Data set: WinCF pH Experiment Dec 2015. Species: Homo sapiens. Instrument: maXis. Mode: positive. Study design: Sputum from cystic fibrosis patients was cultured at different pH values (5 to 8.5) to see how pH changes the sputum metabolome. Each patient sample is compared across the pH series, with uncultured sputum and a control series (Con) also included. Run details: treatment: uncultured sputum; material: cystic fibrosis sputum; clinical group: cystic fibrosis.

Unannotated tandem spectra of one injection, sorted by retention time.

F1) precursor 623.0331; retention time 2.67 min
mz <- c(110.0721, 230.9910, 297.1613, 337.1494, 343.0407, 352.9566, 363.1616, 404.0999, 442.1852, 443.1221, 475.9937, 477.9873, 478.9918, 496.7387, 540.0045, 540.0577, 558.0176, 623.0355)
intensity <- c(18, 15, 17, 12, 13, 14, 17, 14, 12, 14, 23, 17, 20, 12, 53, 12, 25, 100)

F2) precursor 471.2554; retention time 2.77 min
mz <- c(103.0596, 110.0709, 129.0624, 129.1003, 130.0862, 152.0568, 155.0796, 186.0886, 186.1279, 215.1378, 216.1421, 229.1281, 240.1654, 244.1266, 245.1105, 255.1391, 257.1243, 363.1276)
intensity <- c(10, 10, 17, 17, 11, 10, 9, 44, 10, 100, 17, 21, 10, 9, 13, 10, 11, 9)

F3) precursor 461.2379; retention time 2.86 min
mz <- c(110.0718, 127.0875, 129.0998, 132.1004, 136.0604, 155.0804, 187.1031, 201.0875, 217.1148, 226.1174, 229.1181, 230.0777, 243.1334, 330.1342, 348.1652, 397.2295, 409.7180, 441.2359)
intensity <- c(63, 100, 23, 27, 63, 34, 34, 27, 22, 40, 22, 29, 22, 26, 24, 24, 22, 30)

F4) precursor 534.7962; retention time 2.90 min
mz <- c(110.0710, 112.0504, 126.0539, 127.0864, 128.0896, 129.1017, 136.0611, 155.0801, 156.0830, 173.0913, 244.1258, 252.1323, 253.1330, 300.1742, 345.1943, 349.1847, 457.7578, 458.2608)
intensity <- c(19, 13, 15, 48, 12, 15, 19, 100, 16, 14, 20, 33, 18, 14, 15, 19, 23, 30)

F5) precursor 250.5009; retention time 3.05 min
mz <- c(96.0833, 98.0635, 110.0729, 116.0703, 120.0793, 129.1018, 133.9735, 136.0768, 160.0986, 175.1146, 178.1310, 193.0690, 195.0817, 213.1280, 223.1198, 241.1283, 242.1301, 244.1586)
intensity <- c(19, 19, 22, 17, 25, 100, 19, 63, 18, 21, 35, 19, 23, 18, 19, 49, 28, 17)

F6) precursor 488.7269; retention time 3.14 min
mz <- c(110.0741, 112.0538, 120.0806, 129.0656, 130.0517, 173.0903, 186.0383, 229.1140, 229.1524, 230.1118, 242.0852, 242.1436, 243.1307, 263.1353, 276.1312, 277.1364, 339.1587, 352.1540)
intensity <- c(30, 14, 100, 18, 21, 24, 18, 22, 20, 44, 15, 24, 25, 15, 21, 17, 18, 18)

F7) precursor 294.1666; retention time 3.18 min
mz <- c(101.0711, 110.0713, 120.0822, 129.1020, 132.1050, 136.0724, 158.0503, 167.0919, 175.1182, 176.1179, 178.0639, 195.0875, 209.0989, 213.0890, 221.1344, 241.1306, 268.1270, 289.1021)
intensity <- c(22, 100, 23, 40, 28, 28, 32, 51, 22, 24, 47, 73, 40, 31, 26, 27, 31, 32)

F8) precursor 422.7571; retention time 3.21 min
mz <- c(104.0516, 120.0786, 129.1031, 136.0750, 147.1141, 149.0238, 169.1291, 198.0773, 214.1551, 215.1313, 226.1569, 227.0173, 227.1375, 244.1640, 284.1281, 323.6900, 411.7297, 422.7622)
intensity <- c(23, 24, 25, 57, 24, 21, 21, 19, 20, 31, 25, 20, 25, 100, 22, 20, 21, 21)

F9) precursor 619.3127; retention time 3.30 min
mz <- c(185.0919, 189.0793, 215.1012, 215.1326, 235.1609, 256.0956, 263.1429, 268.1269, 270.1797, 348.1256, 358.1443, 371.1817, 386.2900, 435.1898, 436.1888, 440.2185, 457.2089, 542.8238)
intensity <- c(43, 23, 34, 26, 25, 23, 24, 52, 22, 31, 22, 23, 23, 100, 30, 27, 23, 22)

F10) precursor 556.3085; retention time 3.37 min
mz <- c(132.0959, 133.0641, 136.0787, 186.1220, 214.1198, 214.1549, 215.1391, 230.1147, 268.0341, 303.1471, 304.1066, 320.6572, 327.1326, 343.2015, 350.6749, 387.2364, 431.9950, 475.0671)
intensity <- c(14, 20, 17, 26, 35, 16, 21, 100, 14, 16, 18, 15, 14, 14, 14, 15, 16, 14)

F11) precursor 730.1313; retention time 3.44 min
mz <- c(127.0858, 155.0802, 204.0913, 227.1062, 244.1281, 244.1809, 245.1290, 254.1685, 313.1433, 331.1566, 401.2361, 423.6647, 467.2270, 480.1675, 591.2482, 593.5804, 629.8065, 727.3665)
intensity <- c(11, 37, 11, 12, 100, 15, 40, 12, 14, 46, 11, 14, 11, 10, 14, 10, 11, 16)

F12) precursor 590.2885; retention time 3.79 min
mz <- c(136.0755, 165.0545, 177.1086, 182.0801, 199.1773, 227.1750, 229.1201, 229.1568, 239.1014, 243.1363, 265.1147, 293.1130, 330.1959, 350.1349, 368.1443, 421.2250, 439.2315, 531.2057)
intensity <- c(61, 24, 23, 95, 35, 32, 32, 33, 100, 24, 25, 27, 21, 44, 30, 23, 32, 25)

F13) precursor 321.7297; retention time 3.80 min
mz <- c(120.0799, 129.1045, 130.0873, 132.1058, 143.1174, 144.1233, 147.1128, 166.0616, 171.1119, 173.1268, 185.1648, 199.1801, 200.1814, 213.1576, 227.1743, 228.1703, 239.1745, 246.1781)
intensity <- c(10, 22, 11, 7, 100, 14, 62, 8, 12, 7, 20, 26, 6, 7, 41, 11, 7, 42)

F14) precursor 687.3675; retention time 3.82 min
mz <- c(110.0722, 186.0914, 215.1348, 216.1435, 229.1543, 242.1512, 244.0905, 285.1128, 344.1611, 357.1664, 372.1513, 383.1877, 426.2012, 440.2093, 457.2356, 458.2220, 467.2187, 485.2368)
intensity <- c(32, 40, 49, 37, 67, 36, 49, 32, 52, 31, 100, 30, 33, 44, 41, 30, 43, 58)

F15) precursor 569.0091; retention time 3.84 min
mz <- c(120.0801, 173.1255, 199.1782, 203.1013, 215.1378, 227.1736, 249.1605, 267.1128, 277.1191, 279.1295, 294.1398, 296.1913, 314.2053, 340.2602, 343.1718, 344.1769, 345.1722, 364.1832)
intensity <- c(25, 26, 33, 20, 32, 100, 20, 21, 28, 21, 26, 35, 22, 26, 21, 25, 23, 20)

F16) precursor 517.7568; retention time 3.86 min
mz <- c(136.0756, 144.0190, 147.0732, 159.0897, 167.0646, 183.1476, 188.0697, 189.0800, 201.1249, 205.0943, 206.0966, 211.1438, 215.1366, 261.1170, 311.1450, 327.7439, 341.1462, 359.1698)
intensity <- c(19, 20, 32, 35, 18, 34, 58, 28, 24, 100, 20, 22, 18, 34, 29, 21, 38, 23)

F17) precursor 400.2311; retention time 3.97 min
mz <- c(120.0826, 159.0755, 171.1128, 173.1259, 177.1006, 187.0725, 187.1071, 187.1466, 188.1111, 213.1576, 215.1362, 229.1543, 231.1535, 256.1689, 272.1516, 288.1555, 300.1553, 333.6873)
intensity <- c(15, 43, 51, 26, 17, 33, 100, 15, 29, 19, 25, 18, 23, 16, 16, 15, 48, 16)

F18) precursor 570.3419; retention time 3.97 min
mz <- c(137.0815, 175.0758, 183.1083, 185.1637, 200.1390, 203.0986, 214.1293, 215.1465, 228.1334, 242.1479, 261.0697, 307.1683, 331.1952, 341.2162, 430.2603, 469.2835, 477.2098, 558.3366)
intensity <- c(14, 13, 13, 18, 100, 76, 15, 16, 62, 26, 13, 16, 22, 40, 14, 13, 15, 17)

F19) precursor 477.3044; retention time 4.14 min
mz <- c(110.0723, 136.0762, 157.1310, 173.1291, 185.1691, 199.1790, 200.1826, 215.1374, 227.1740, 228.1784, 229.1526, 263.1355, 265.1531, 284.1227, 307.6749, 308.1795, 364.2191, 468.2427)
intensity <- c(8, 12, 8, 12, 10, 90, 11, 9, 100, 14, 8, 9, 12, 14, 12, 13, 13, 10)

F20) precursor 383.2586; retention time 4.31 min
mz <- c(83.0556, 113.0591, 115.0748, 120.0803, 128.1091, 129.1052, 173.1285, 174.1082, 186.1482, 223.1042, 235.1076, 295.7043, 304.2103, 304.7111, 305.2100, 318.2382, 329.8022, 331.2188)
intensity <- c(5, 8, 14, 20, 13, 8, 6, 6, 8, 6, 7, 17, 100, 25, 15, 5, 5, 7)

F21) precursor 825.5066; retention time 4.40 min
mz <- c(193.0803, 211.1372, 215.1376, 227.1696, 228.1328, 229.1608, 284.1204, 286.1387, 306.1483, 318.6844, 397.2086, 486.2576, 487.2558, 488.2606, 599.3367, 623.3754, 708.4581, 825.5145)
intensity <- c(10, 11, 19, 13, 14, 12, 20, 10, 9, 12, 13, 100, 38, 11, 25, 13, 12, 26)

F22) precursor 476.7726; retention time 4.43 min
mz <- c(120.0812, 127.0904, 147.1128, 150.0557, 152.0505, 156.0727, 170.0592, 180.0998, 185.1669, 188.0121, 199.1797, 201.0159, 228.1328, 243.1412, 258.1389, 297.1267, 370.8849, 457.2769)
intensity <- c(100, 33, 27, 28, 19, 23, 20, 19, 23, 19, 21, 19, 24, 24, 21, 22, 26, 19)

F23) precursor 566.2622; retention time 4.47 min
mz <- c(120.0825, 129.1003, 130.0628, 136.0731, 144.0748, 159.0899, 185.1259, 187.1027, 201.1215, 202.1251, 217.1129, 313.1443, 335.1389, 336.1385, 355.2282, 356.1496, 383.2837, 496.2959)
intensity <- c(26, 18, 17, 15, 14, 100, 16, 16, 13, 18, 15, 15, 41, 25, 12, 16, 13, 13)

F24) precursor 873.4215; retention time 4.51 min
mz <- c(147.9822, 256.1649, 279.1347, 280.1380, 341.2172, 373.2433, 374.2404, 473.1910, 501.1797, 502.1880, 572.2207, 573.2303, 574.2286, 643.2574, 644.2634, 738.3434, 756.3368, 757.3499)
intensity <- c(12, 23, 21, 18, 13, 13, 13, 25, 50, 16, 69, 41, 18, 100, 36, 14, 40, 21)

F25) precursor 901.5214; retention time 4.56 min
mz <- c(168.0605, 212.1118, 269.1646, 395.6964, 415.2178, 487.3204, 488.3112, 500.3124, 510.2931, 528.3040, 590.3397, 613.3970, 641.3866, 657.3397, 687.3813, 753.4044, 770.4191, 901.5195)
intensity <- c(27, 22, 23, 23, 29, 30, 23, 22, 27, 89, 22, 25, 100, 23, 22, 22, 34, 47)

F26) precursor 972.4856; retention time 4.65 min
mz <- c(257.1657, 281.1369, 313.1830, 355.2296, 363.2147, 388.0965, 501.1863, 502.1799, 548.3262, 572.2205, 573.2181, 643.2563, 644.2524, 667.3105, 743.3968, 756.3427, 757.3491, 855.4106)
intensity <- c(28, 16, 17, 19, 17, 23, 22, 24, 15, 45, 30, 79, 69, 15, 23, 100, 43, 37)

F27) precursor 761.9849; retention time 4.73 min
mz <- c(141.1162, 184.0718, 185.0785, 196.1167, 215.1398, 229.1513, 253.1204, 286.1740, 302.1095, 302.1648, 327.2008, 546.3356, 607.5320, 647.3323, 758.5688, 758.6733, 759.5777, 761.9786)
intensity <- c(16, 100, 22, 20, 30, 21, 15, 15, 14, 14, 15, 27, 19, 21, 39, 15, 26, 21)

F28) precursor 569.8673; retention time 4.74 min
mz <- c(120.0799, 129.1008, 183.1481, 201.1212, 202.1245, 229.1173, 229.1535, 230.1592, 242.1471, 327.2322, 342.1994, 389.7570, 440.3223, 455.2884, 456.3185, 470.2623, 551.3397, 555.3754)
intensity <- c(20, 21, 25, 39, 11, 51, 100, 34, 22, 12, 29, 12, 13, 12, 12, 27, 13, 11)

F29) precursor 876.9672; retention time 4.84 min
mz <- c(119.0491, 147.1130, 149.8793, 187.1074, 188.1049, 216.1435, 229.1538, 234.1349, 244.1374, 349.2544, 350.1710, 455.2900, 518.2605, 633.3486, 645.8466, 669.3459, 754.8622, 836.5416)
intensity <- c(13, 11, 10, 100, 12, 12, 21, 13, 17, 20, 22, 13, 13, 12, 12, 11, 11, 13)

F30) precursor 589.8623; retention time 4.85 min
mz <- c(120.0818, 166.0821, 173.1234, 177.0926, 177.1103, 188.0995, 200.1398, 201.1232, 202.0763, 228.1338, 229.1180, 231.1672, 297.2061, 325.1794, 341.2158, 440.2907, 442.2639, 509.2642)
intensity <- c(39, 36, 26, 39, 41, 32, 53, 29, 31, 100, 58, 30, 30, 35, 65, 51, 72, 38)

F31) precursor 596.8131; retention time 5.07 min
mz <- c(102.0693, 124.0802, 131.0679, 133.0854, 146.0947, 155.0977, 169.1337, 177.1113, 178.1142, 188.1035, 199.1237, 210.1171, 219.1219, 221.1364, 229.1530, 233.1328, 261.1270, 398.7017)
intensity <- c(29, 34, 14, 100, 37, 62, 15, 82, 15, 15, 18, 16, 15, 23, 15, 40, 23, 16)

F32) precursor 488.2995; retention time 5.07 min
mz <- c(102.0658, 129.0612, 132.0972, 146.0925, 155.0979, 185.1665, 207.7828, 208.1124, 236.1071, 283.1472, 287.1452, 303.1957, 344.2018, 399.2119, 401.0052, 473.2302, 484.2710, 488.2990)
intensity <- c(13, 13, 20, 13, 14, 20, 15, 15, 14, 15, 15, 13, 14, 14, 16, 13, 13, 100)

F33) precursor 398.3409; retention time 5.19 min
mz <- c(110.0712, 120.0815, 123.1196, 129.1018, 135.0457, 137.0350, 149.1088, 190.9675, 223.1492, 227.1161, 231.1283, 248.1512, 265.1195, 291.2864, 332.1856, 355.2162, 357.2347, 398.3414)
intensity <- c(17, 11, 10, 14, 10, 13, 10, 10, 11, 12, 13, 9, 10, 13, 9, 9, 10, 100)

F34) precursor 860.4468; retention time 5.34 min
mz <- c(143.0546, 216.0909, 217.0958, 238.1580, 250.1783, 342.2204, 381.1727, 382.1804, 461.3801, 463.8429, 485.1681, 494.2587, 495.2593, 548.2892, 613.8301, 670.3543, 727.8759, 777.9124)
intensity <- c(13, 15, 18, 14, 14, 14, 100, 29, 15, 19, 15, 53, 19, 14, 15, 23, 13, 20)

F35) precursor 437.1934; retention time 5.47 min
mz <- c(97.9953, 111.0650, 111.1173, 165.0523, 177.9932, 218.0091, 231.1059, 257.0669, 260.1742, 271.0529, 272.8527, 289.1291, 303.1215, 304.9356, 338.2125, 349.1724, 377.1244, 437.1930)
intensity <- c(11, 9, 8, 8, 8, 9, 8, 8, 8, 12, 8, 10, 15, 10, 12, 9, 9, 100)

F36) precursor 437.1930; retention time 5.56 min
mz <- c(95.0892, 98.0958, 115.0855, 119.0881, 120.0799, 141.0998, 178.9441, 195.9944, 228.1300, 237.0978, 240.1317, 265.1779, 301.0431, 303.1206, 304.1518, 322.9003, 324.1303, 437.1929)
intensity <- c(10, 8, 8, 10, 8, 8, 10, 8, 9, 9, 9, 10, 8, 13, 8, 8, 8, 100)

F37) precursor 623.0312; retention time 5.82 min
mz <- c(147.1153, 203.1098, 234.0191, 319.1992, 337.1713, 338.1247, 359.1834, 361.2715, 363.2848, 366.1643, 374.7000, 388.2382, 402.1362, 413.9728, 437.1912, 438.1949, 540.0000, 623.0303)
intensity <- c(27, 23, 26, 25, 33, 28, 24, 27, 50, 49, 27, 23, 25, 31, 44, 38, 53, 100)

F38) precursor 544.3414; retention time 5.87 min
mz <- c(104.1059, 120.0902, 129.1018, 131.1244, 133.0641, 135.0758, 184.0717, 280.0947, 285.3055, 292.0571, 339.2823, 357.1521, 395.4878, 395.9813, 401.3595, 459.2453, 483.2480, 526.3746)
intensity <- c(22, 11, 10, 13, 13, 11, 100, 11, 12, 11, 16, 11, 13, 11, 11, 12, 17, 11)

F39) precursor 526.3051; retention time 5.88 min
mz <- c(120.0815, 129.0544, 139.1139, 155.0097, 173.0192, 217.1237, 265.2526, 266.2550, 281.1437, 329.1961, 339.2870, 340.2907, 341.2997, 341.3247, 343.3134, 352.2865, 419.2618, 448.3391)
intensity <- c(8, 6, 7, 6, 13, 5, 6, 6, 6, 6, 100, 28, 13, 11, 10, 8, 7, 6)

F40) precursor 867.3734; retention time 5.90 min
mz <- c(118.0879, 258.8165, 259.0820, 284.1916, 294.9859, 348.2666, 365.0165, 428.2431, 437.1931, 453.1659, 454.1668, 454.2921, 455.1739, 456.1629, 484.3056, 488.2333, 560.2228, 655.7147)
intensity <- c(15, 12, 16, 12, 12, 13, 11, 12, 32, 100, 17, 15, 11, 12, 15, 12, 18, 13)

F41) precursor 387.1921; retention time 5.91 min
mz <- c(100.9512, 110.0714, 125.0038, 130.0907, 133.1030, 140.0744, 145.0491, 147.1168, 175.0146, 175.0460, 176.0185, 227.0497, 231.0739, 275.0686, 276.0672, 306.0753, 331.1275, 332.1295)
intensity <- c(6, 5, 5, 6, 7, 5, 5, 8, 100, 5, 9, 6, 13, 21, 9, 5, 24, 13)

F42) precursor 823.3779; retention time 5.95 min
mz <- c(120.0489, 132.0823, 136.0744, 184.0673, 229.0827, 231.0971, 259.0759, 288.1298, 308.2148, 339.2850, 409.1794, 409.3444, 424.2258, 437.1942, 438.1932, 483.2438, 524.2609, 647.1967)
intensity <- c(12, 12, 14, 13, 16, 11, 12, 14, 13, 13, 22, 12, 13, 100, 46, 11, 12, 13)

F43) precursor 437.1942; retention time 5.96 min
mz <- c(119.0903, 121.1032, 136.1152, 136.9253, 139.0343, 144.0216, 155.0856, 233.2325, 252.1065, 259.0957, 266.2836, 267.1108, 267.2870, 303.1197, 337.1097, 409.1593, 426.1112, 437.1937)
intensity <- c(4, 5, 4, 5, 7, 5, 4, 4, 4, 7, 5, 5, 6, 23, 6, 5, 4, 100)

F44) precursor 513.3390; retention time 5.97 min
mz <- c(135.0805, 174.0794, 184.0997, 193.2020, 203.9466, 215.0885, 225.0837, 233.0504, 241.0938, 260.2194, 261.1315, 303.1400, 306.1730, 339.2869, 348.2077, 366.8802, 457.2333, 513.3380)
intensity <- c(19, 11, 11, 11, 11, 16, 13, 11, 12, 11, 11, 42, 11, 16, 12, 11, 14, 100)

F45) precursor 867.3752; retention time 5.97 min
mz <- c(93.8777, 104.1073, 204.0914, 242.1444, 292.1014, 311.2526, 313.2713, 373.1667, 417.2653, 428.4205, 437.2002, 443.2589, 451.8187, 452.2287, 453.1676, 454.1708, 455.1639, 730.1520)
intensity <- c(6, 5, 6, 5, 5, 8, 7, 5, 4, 5, 7, 5, 6, 5, 100, 30, 12, 7)

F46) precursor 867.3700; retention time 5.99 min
mz <- c(120.0823, 173.0946, 186.1226, 199.1097, 311.2525, 313.2697, 437.1940, 438.1911, 453.1664, 453.2336, 453.8940, 454.1702, 454.2903, 455.1687, 456.0489, 456.1735, 456.2911, 570.8408)
intensity <- c(1, 1, 1, 1, 1, 2, 3, 1, 100, 2, 2, 19, 4, 10, 1, 4, 1, 1)

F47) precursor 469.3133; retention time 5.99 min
mz <- c(104.1078, 112.9923, 117.0706, 129.1380, 165.1611, 172.0813, 175.1221, 184.0726, 185.0729, 215.0898, 216.0851, 230.0857, 259.1147, 271.0563, 286.2498, 365.2713, 450.1847, 469.3135)
intensity <- c(22, 9, 11, 9, 9, 9, 18, 100, 11, 18, 9, 9, 80, 10, 9, 10, 9, 87)

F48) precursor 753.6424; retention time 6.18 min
mz <- c(101.0759, 104.0525, 120.0881, 132.9861, 138.0562, 187.1413, 295.1158, 336.0920, 337.1025, 338.1037, 341.1750, 437.1922, 438.1977, 453.1701, 545.5417, 579.1396, 583.2324, 738.3068)
intensity <- c(14, 18, 15, 9, 9, 18, 11, 9, 78, 12, 9, 100, 51, 10, 9, 9, 9, 9)

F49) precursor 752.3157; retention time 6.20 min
mz <- c(120.0687, 136.0729, 175.0748, 184.0772, 187.1395, 211.0565, 215.1346, 249.1553, 277.1525, 283.1305, 337.1030, 337.2337, 338.1078, 343.1997, 348.2045, 437.1938, 438.1964, 439.1978)
intensity <- c(3, 8, 3, 5, 4, 3, 4, 7, 4, 3, 34, 3, 12, 6, 4, 100, 45, 10)

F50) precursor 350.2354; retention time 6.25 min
mz <- c(66.9797, 98.9896, 103.0511, 108.0833, 110.0753, 122.0280, 140.0370, 141.0416, 149.0384, 165.0461, 165.0742, 181.0723, 183.0948, 192.9587, 210.9581, 225.1610, 268.2759, 293.3051)
intensity <- c(9, 10, 8, 13, 15, 10, 100, 14, 11, 8, 9, 11, 9, 8, 10, 8, 9, 12)

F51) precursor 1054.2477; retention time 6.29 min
mz <- c(173.0762, 269.9349, 324.2232, 327.2010, 356.4236, 358.0317, 358.1692, 358.2161, 359.1746, 437.1831, 471.2603, 472.2571, 496.3252, 500.2497, 502.2748, 503.2796, 518.3238, 857.1876)
intensity <- c(7, 8, 7, 7, 7, 9, 100, 17, 24, 8, 13, 7, 8, 8, 8, 7, 8, 8)

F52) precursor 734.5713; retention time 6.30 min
mz <- c(146.9852, 184.0721, 185.0766, 186.0794, 186.1253, 227.1731, 227.2001, 265.1681, 308.2948, 319.2283, 321.1781, 337.2263, 416.2180, 437.1923, 438.1944, 441.2329, 515.8015, 532.7744)
intensity <- c(6, 100, 10, 5, 5, 5, 5, 5, 6, 6, 5, 6, 5, 49, 18, 5, 5, 5)

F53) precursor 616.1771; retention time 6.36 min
mz <- c(119.0837, 120.0771, 133.0870, 136.0547, 157.1395, 177.1049, 184.0750, 193.1935, 262.0920, 288.3151, 291.2327, 313.0599, 313.2706, 339.2832, 459.2516, 475.2101, 496.3517, 616.1762)
intensity <- c(14, 14, 14, 13, 14, 12, 16, 12, 14, 14, 14, 14, 13, 15, 12, 36, 13, 100)

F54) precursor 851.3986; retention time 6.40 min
mz <- c(104.1078, 113.0472, 152.0677, 269.1190, 281.1470, 288.2071, 314.2746, 339.2793, 355.0850, 359.9601, 431.0906, 437.1931, 438.1932, 439.2054, 442.3401, 468.3017, 496.3574, 654.3056)
intensity <- c(11, 5, 4, 5, 5, 4, 5, 5, 4, 4, 6, 100, 33, 6, 7, 5, 7, 4)

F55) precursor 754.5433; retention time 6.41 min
mz <- c(104.1086, 120.0771, 173.0919, 173.1285, 179.0317, 184.0727, 217.1353, 221.1256, 338.1212, 338.2638, 355.2311, 385.2126, 437.1866, 438.1815, 453.1737, 518.3101, 523.3641, 754.5438)
intensity <- c(20, 11, 14, 11, 11, 100, 12, 13, 11, 12, 13, 13, 11, 13, 11, 14, 12, 29)

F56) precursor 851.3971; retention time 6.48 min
mz <- c(104.1112, 184.0683, 291.2558, 302.3239, 336.1356, 338.9514, 437.1917, 437.2457, 437.3122, 439.1943, 440.9196, 451.2065, 454.2935, 518.3151, 542.3286, 544.3358, 546.4473, 808.0024)
intensity <- c(14, 16, 9, 8, 7, 7, 100, 11, 14, 16, 8, 7, 8, 12, 9, 19, 7, 8)

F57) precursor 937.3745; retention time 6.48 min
mz <- c(104.1098, 105.1115, 184.0726, 219.1376, 229.1037, 339.2903, 350.1761, 437.1927, 438.1961, 439.1950, 462.2813, 491.2425, 497.3452, 518.3167, 519.3208, 522.2368, 527.3326, 677.7706)
intensity <- c(30, 12, 18, 16, 12, 21, 12, 100, 42, 12, 12, 13, 16, 19, 15, 13, 12, 14)

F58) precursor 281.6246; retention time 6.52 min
mz <- c(104.1090, 112.9910, 118.9194, 125.0028, 136.9305, 154.9389, 167.0452, 172.9510, 184.0721, 190.9537, 192.9533, 210.9645, 213.0014, 228.9753, 240.0956, 242.2926, 246.9889, 266.3022)
intensity <- c(27, 34, 37, 33, 100, 27, 17, 24, 62, 24, 41, 48, 18, 45, 21, 21, 20, 19)

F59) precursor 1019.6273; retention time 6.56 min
mz <- c(104.1072, 184.0709, 341.2979, 462.2900, 478.2310, 496.3397, 496.5693, 497.3424, 518.3214, 519.3258, 522.3579, 527.2916, 537.2668, 546.3515, 569.2476, 570.3611, 1017.6707, 1017.7260)
intensity <- c(13, 20, 7, 8, 8, 100, 7, 42, 17, 12, 15, 7, 10, 8, 7, 7, 11, 7)

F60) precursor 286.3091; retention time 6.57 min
mz <- c(97.9481, 98.9877, 104.1054, 112.9933, 118.9196, 124.9993, 131.0425, 136.9307, 140.9865, 154.9415, 162.9446, 165.0998, 171.0814, 172.9514, 180.9550, 184.0695, 192.9565, 228.9756)
intensity <- c(17, 30, 22, 33, 17, 22, 18, 100, 16, 35, 37, 17, 24, 55, 29, 31, 16, 22)

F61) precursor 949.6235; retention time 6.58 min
mz <- c(104.1079, 184.0728, 282.8195, 284.2957, 437.2751, 454.3150, 480.3157, 496.3381, 496.4237, 497.3454, 498.3313, 502.0210, 518.3267, 519.3156, 522.3553, 544.3380, 730.3344, 889.5148)
intensity <- c(10, 46, 9, 9, 9, 9, 11, 100, 9, 41, 11, 10, 15, 14, 14, 11, 10, 9)

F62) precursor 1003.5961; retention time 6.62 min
mz <- c(104.1092, 106.0491, 120.0706, 184.0757, 339.2884, 340.2884, 352.2849, 379.6612, 462.2966, 480.3083, 481.3133, 482.3495, 496.3377, 518.3252, 522.3516, 523.3596, 524.2966, 544.3510)
intensity <- c(8, 6, 7, 20, 78, 21, 7, 6, 10, 100, 31, 12, 14, 6, 89, 14, 9, 8)

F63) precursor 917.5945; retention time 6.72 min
mz <- c(104.1031, 337.1347, 339.2838, 340.2900, 341.3020, 412.7654, 420.2896, 438.2982, 438.3504, 439.3000, 462.2954, 464.3054, 480.3090, 481.3100, 482.2370, 482.3220, 523.3539, 544.3438)
intensity <- c(14, 9, 32, 12, 23, 11, 20, 60, 14, 11, 19, 13, 100, 25, 10, 21, 15, 31)

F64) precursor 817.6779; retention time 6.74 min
mz <- c(104.1085, 184.0726, 184.1047, 185.0736, 186.0681, 267.2956, 365.3049, 399.2510, 438.2961, 473.2009, 485.2655, 511.3724, 529.2100, 544.3364, 545.3489, 724.2219, 815.7059, 817.6843)
intensity <- c(7, 100, 5, 8, 5, 5, 8, 5, 7, 5, 9, 5, 5, 13, 10, 6, 6, 4)

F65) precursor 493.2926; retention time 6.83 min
mz <- c(104.1086, 120.0900, 124.9998, 133.0875, 155.0079, 184.0729, 193.0276, 224.1805, 240.0974, 270.3135, 279.2698, 322.3105, 339.2883, 342.2419, 353.3056, 393.2848, 457.2171, 478.3286)
intensity <- c(23, 11, 10, 16, 49, 100, 9, 10, 13, 12, 9, 10, 41, 12, 35, 11, 11, 9)

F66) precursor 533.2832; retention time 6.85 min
mz <- c(104.1083, 112.0880, 143.0615, 152.1509, 166.0895, 176.9890, 184.0712, 195.0011, 339.2860, 340.2877, 340.3212, 389.3238, 441.2350, 471.2839, 472.2758, 473.2569, 531.3894, 533.2858)
intensity <- c(49, 13, 13, 15, 14, 58, 47, 100, 44, 20, 13, 13, 30, 22, 16, 22, 49, 34)

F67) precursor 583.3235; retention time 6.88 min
mz <- c(98.9835, 127.1473, 147.0308, 155.0101, 155.0382, 157.1019, 184.0732, 194.9963, 217.1058, 267.2720, 270.3168, 286.3084, 291.2283, 328.0965, 341.2993, 342.3091, 428.3291, 478.3390)
intensity <- c(16, 10, 11, 100, 11, 12, 13, 11, 11, 13, 12, 11, 11, 12, 39, 13, 12, 15)

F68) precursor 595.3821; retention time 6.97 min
mz <- c(105.1095, 133.0844, 177.1139, 184.0696, 257.1021, 270.3092, 286.3271, 303.2476, 312.2481, 322.3253, 328.1834, 333.1465, 339.2628, 358.6678, 416.2627, 439.1976, 497.0729, 595.3803)
intensity <- c(13, 30, 13, 14, 14, 25, 12, 14, 13, 14, 14, 13, 12, 15, 13, 12, 21, 100)

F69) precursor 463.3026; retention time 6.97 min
mz <- c(142.0278, 155.0095, 175.0564, 198.0498, 292.2981, 294.3143, 295.3170, 310.3062, 312.3247, 312.3886, 332.3270, 370.2461, 392.2884, 416.2278, 423.2311, 446.3175, 448.3195, 463.3037)
intensity <- c(9, 37, 7, 16, 39, 100, 7, 22, 77, 7, 7, 7, 20, 8, 6, 14, 33, 83)

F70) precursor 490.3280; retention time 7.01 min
mz <- c(121.1030, 142.0244, 147.1200, 155.0131, 176.9901, 195.0035, 243.0697, 318.3131, 320.3199, 336.3234, 337.3305, 353.3014, 382.4392, 416.2881, 445.2658, 446.2686, 472.3018, 488.3631)
intensity <- c(19, 16, 15, 17, 33, 27, 15, 100, 18, 42, 18, 27, 15, 19, 41, 18, 22, 19)

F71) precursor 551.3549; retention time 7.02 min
mz <- c(104.1074, 105.1155, 106.0530, 120.0922, 125.0948, 184.0723, 185.0735, 207.9945, 341.3015, 342.3061, 367.3197, 368.3189, 369.3180, 443.2508, 444.2533, 461.2570, 462.2663, 551.3536)
intensity <- c(6, 5, 4, 6, 5, 100, 9, 6, 21, 8, 14, 8, 9, 12, 5, 6, 6, 61)

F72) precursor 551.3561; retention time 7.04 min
mz <- c(104.1069, 124.9980, 163.1515, 184.0723, 185.0758, 207.9984, 221.1403, 270.3129, 301.1389, 341.3036, 342.3060, 367.3200, 368.3282, 443.2628, 461.2620, 462.2568, 511.0897, 551.3558)
intensity <- c(13, 7, 5, 100, 6, 9, 5, 6, 7, 13, 4, 11, 6, 8, 9, 8, 6, 67)

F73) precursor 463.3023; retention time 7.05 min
mz <- c(48.0221, 98.9856, 112.0497, 155.0105, 171.0715, 195.1020, 218.0884, 292.2977, 294.3142, 295.3209, 312.3244, 337.1553, 340.2409, 344.0246, 392.2899, 448.3106, 449.2528, 463.3024)
intensity <- c(3, 3, 3, 11, 3, 3, 3, 6, 100, 6, 22, 3, 3, 3, 8, 6, 3, 33)

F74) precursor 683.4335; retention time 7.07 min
mz <- c(129.1048, 136.0710, 149.0238, 184.0719, 247.1032, 261.0471, 263.1197, 308.1620, 385.1775, 405.1693, 419.1756, 467.3514, 510.3125, 513.2897, 539.5453, 546.3431, 606.3225, 683.4307)
intensity <- c(18, 14, 15, 24, 14, 14, 14, 14, 14, 15, 25, 14, 14, 14, 18, 17, 14, 100)
